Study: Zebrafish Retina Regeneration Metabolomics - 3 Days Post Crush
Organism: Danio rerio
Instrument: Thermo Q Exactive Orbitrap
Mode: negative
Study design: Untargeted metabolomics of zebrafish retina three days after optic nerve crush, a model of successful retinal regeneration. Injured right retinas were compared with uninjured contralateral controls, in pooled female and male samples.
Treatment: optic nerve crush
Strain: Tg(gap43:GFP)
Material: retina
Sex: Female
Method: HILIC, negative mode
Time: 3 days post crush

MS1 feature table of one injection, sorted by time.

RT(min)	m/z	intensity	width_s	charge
10.41	163.024	2.1e4	6	-
10.41	180.956	2.1e4	9	-
10.43	254.962	1.1e5	8	-
10.43	116.930	8.4e4	9	-
10.43	243.084	7.7e4	76	-
10.43	274.892	5.0e4	74	-
10.43	136.936	3.0e4	38	-
10.43	238.976	2.5e4	59	-
10.44	104.024	2.5e5	14	-
10.44	146.053	3.6e4	43	-
10.46	160.937	5.5e4	48	-
10.46	144.020	3.2e4	137	-
10.46	157.051	3.2e4	99	-
10.46	210.939	3.0e4	36	-
10.46	158.892	3.0e4	36	-
10.46	115.029	2.6e4	12	-
10.48	232.976	1.6e5	143	-
10.48	177.903	3.8e4	180	-
10.48	172.953	2.5e4	53	-
10.50	317.942	3.4e4	50	-
10.50	217.008	3.1e4	27	-
10.50	158.035	2.7e4	16	-
10.50	176.950	2.4e4	14	-
10.50	128.017	2.2e4	8	-
10.51	119.024	1.1e5	281	-
10.51	94.004	7.0e4	191	-
10.51	133.040	4.6e4	203	-
10.51	157.970	2.8e4	17	-
10.53	130.040	1.4e5	251	-
10.53	85.003	9.0e4	313	-
10.53	93.008	6.0e4	210	-
10.53	159.893	3.8e4	15	-
10.53	124.006	3.2e4	31	-
10.53	251.149	2.4e4	51	-
10.53	138.030	2.4e4	7	-
10.53	247.171	2.3e4	47	-
10.55	254.962	9.8e4	4	-
10.55	142.040	4.6e4	218	-
10.55	157.061	4.2e4	185	-
10.55	151.051	3.4e4	48	-
10.55	88.039	2.4e4	59	-
10.57	104.024	2.4e5	10	-
10.57	220.960	9.3e4	156	-
10.57	162.067	3.3e4	85	-
10.57	216.013	3.2e4	67	-
10.57	183.102	2.3e4	19	-
10.58	448.901	5.9e4	119	-
10.58	87.019	3.5e4	177	-
10.58	449.899	2.7e4	10	-
10.58	452.906	2.2e4	10	-
10.58	202.029	2.1e4	6	-
10.60	295.921	2.8e4	31	-
10.60	91.003	2.1e4	6	-
10.62	254.962	9.9e4	4	-
10.62	398.983	7.5e4	79	-
10.62	209.004	4.0e4	179	-
10.62	164.046	3.3e4	55	-
10.62	430.870	2.9e4	54	-
10.62	144.074	2.6e4	7	-
10.62	74.032	2.3e4	25	-
10.64	228.064	6.5e4	74	-
10.64	159.893	3.6e4	47	-
10.64	448.826	2.5e4	15	-
10.64	208.098	2.4e4	16	-
10.64	179.997	2.3e4	17	-
10.64	136.015	2.3e4	26	-
10.64	334.939	1.9e4	13	-
10.65	125.035	5.0e4	259	-
10.65	156.056	2.8e4	90	-
10.65	163.025	2.4e4	10	-
10.65	88.003	2.1e4	8	-
10.65	201.113	1.9e4	9	-
10.67	222.956	3.5e4	140	-
10.67	128.017	2.0e4	9	-
10.67	161.045	1.9e4	9	-
10.69	153.030	3.7e4	129	-
10.69	481.984	2.6e4	16	-
10.69	116.982	2.6e4	5	-
10.71	324.084	7.2e4	70	-
10.71	276.941	2.7e4	17	-
10.71	474.969	2.4e4	18	-
10.71	118.029	2.4e4	15	-
10.71	254.949	2.2e4	16	-
10.72	148.051	6.7e4	124	-
10.72	117.045	3.3e4	175	-
10.74	104.024	2.3e5	7	-
10.74	83.024	1.3e5	270	-
10.74	140.025	5.6e4	228	-
10.74	110.035	2.6e4	28	-
10.74	163.025	2.2e4	8	-
10.76	254.962	1.2e5	8	-
10.76	394.961	3.9e4	38	-
10.76	387.027	3.0e4	41	-
10.76	98.043	2.7e4	92	-
10.76	412.951	2.7e4	21	-
10.76	248.955	2.5e4	8	-
10.76	96.975	2.2e4	23	-
10.76	280.036	1.9e4	7	-
10.78	78.918	2.3e4	14	-
10.78	198.931	2.3e4	13	-
10.78	222.015	2.1e4	16	-
10.79	139.051	4.6e4	191	-
10.79	154.997	2.5e4	27	-
10.81	254.962	1.0e5	6	-
10.81	109.999	2.2e4	7	-
10.81	88.987	2.1e4	7	-
10.81	308.099	2.1e4	7	-
10.83	183.102	2.5e4	12	-
10.83	127.996	2.3e4	18	-
10.83	406.087	2.2e4	12	-
10.85	110.024	7.0e4	215	-
10.85	169.046	2.9e4	41	-
10.85	131.035	2.8e4	48	-
10.86	166.050	2.8e4	28	-
10.86	276.941	2.3e4	9	-
10.86	118.029	1.9e4	15	-
10.88	134.046	2.4e4	14	-
10.88	158.035	2.4e4	17	-
10.88	148.970	2.0e4	15	-
10.90	122.035	1.7e5	278	-
10.90	176.970	2.6e4	19	-
10.92	118.040	1.9e5	361	-
10.92	101.980	1.2e5	80	-
10.92	178.062	1.1e5	282	-
10.92	135.056	3.7e4	161	-
10.92	216.999	3.3e4	36	-
10.92	434.933	3.0e4	39	-
10.92	94.029	2.8e4	19	-
10.92	158.072	2.3e4	13	-
10.92	130.014	2.2e4	8	-
10.92	116.021	2.1e4	26	-
10.92	217.992	2.0e4	15	-
10.93	510.936	3.2e4	25	-
10.93	269.213	3.0e4	16	-
10.93	192.958	2.2e4	15	-
10.95	456.996	4.4e4	48	-
10.97	68.013	1.2e5	250	-
10.97	330.948	2.5e4	35	-
10.97	134.024	2.4e4	38	-
10.97	139.014	2.1e4	10	-
10.99	149.035	2.6e4	19	-
10.99	315.849	2.4e4	12	-
11.00	270.927	3.6e4	51	-
11.00	160.051	3.2e4	137	-
11.02	412.897	3.7e4	49	-
11.02	127.003	2.6e4	30	-
11.02	166.993	2.3e4	17	-
11.02	219.978	2.2e4	22	-
11.02	179.071	2.1e4	8	-
11.04	390.915	3.6e4	60	-
11.04	330.894	2.6e4	26	-
11.06	160.937	6.4e4	6	-
11.06	408.871	3.0e4	19	-
11.06	208.098	2.6e4	27	-
11.06	113.035	2.0e4	7	-
11.06	163.076	1.9e4	9	-
11.07	135.019	5.1e4	14	-
11.07	168.986	3.2e4	40	-
11.07	159.067	3.0e4	28	-
11.07	295.921	2.6e4	21	-
11.09	99.925	9.7e4	91	-
11.09	136.040	3.6e4	185	-
11.09	247.171	3.2e4	39	-
11.09	474.909	2.9e4	34	-
11.09	187.134	1.9e4	12	-
11.11	370.903	6.6e4	90	-
11.11	124.039	3.6e4	153	-
11.11	336.952	2.7e4	49	-
11.11	373.898	2.7e4	9	-
11.12	147.029	8.4e4	19	-
11.12	336.965	4.3e4	104	-
11.12	171.027	2.6e4	69	-
11.12	210.939	2.0e4	8	-
11.14	490.874	3.4e4	35	-
11.14	251.149	2.9e4	28	-
11.14	221.082	2.7e4	34	-
11.14	172.961	2.5e4	31	-
11.14	116.021	2.4e4	7	-
11.16	141.019	8.4e4	21	-
11.16	430.870	3.8e4	34	-
11.16	270.899	2.4e4	14	-
11.18	164.046	2.2e4	7	-
11.19	269.213	2.4e4	13	-
11.19	157.051	2.2e4	7	-
11.19	194.082	2.1e4	7	-
11.21	353.944	1.3e5	141	-
11.21	527.448	4.9e4	9	-
11.21	111.044	2.0e4	15	-
11.23	448.826	4.5e4	32	-
11.23	366.887	3.8e4	71	-
11.23	277.183	2.2e4	5	-
11.23	252.925	1.9e4	6	-
11.25	348.866	9.4e4	38	-
11.25	414.888	7.6e4	52	-
11.25	268.943	4.3e4	201	-
11.25	586.770	2.3e4	7	-
11.25	468.838	2.1e4	18	-
11.25	234.907	1.9e4	7	-
11.26	288.899	1.5e5	339	-
11.26	141.020	4.3e4	19	-
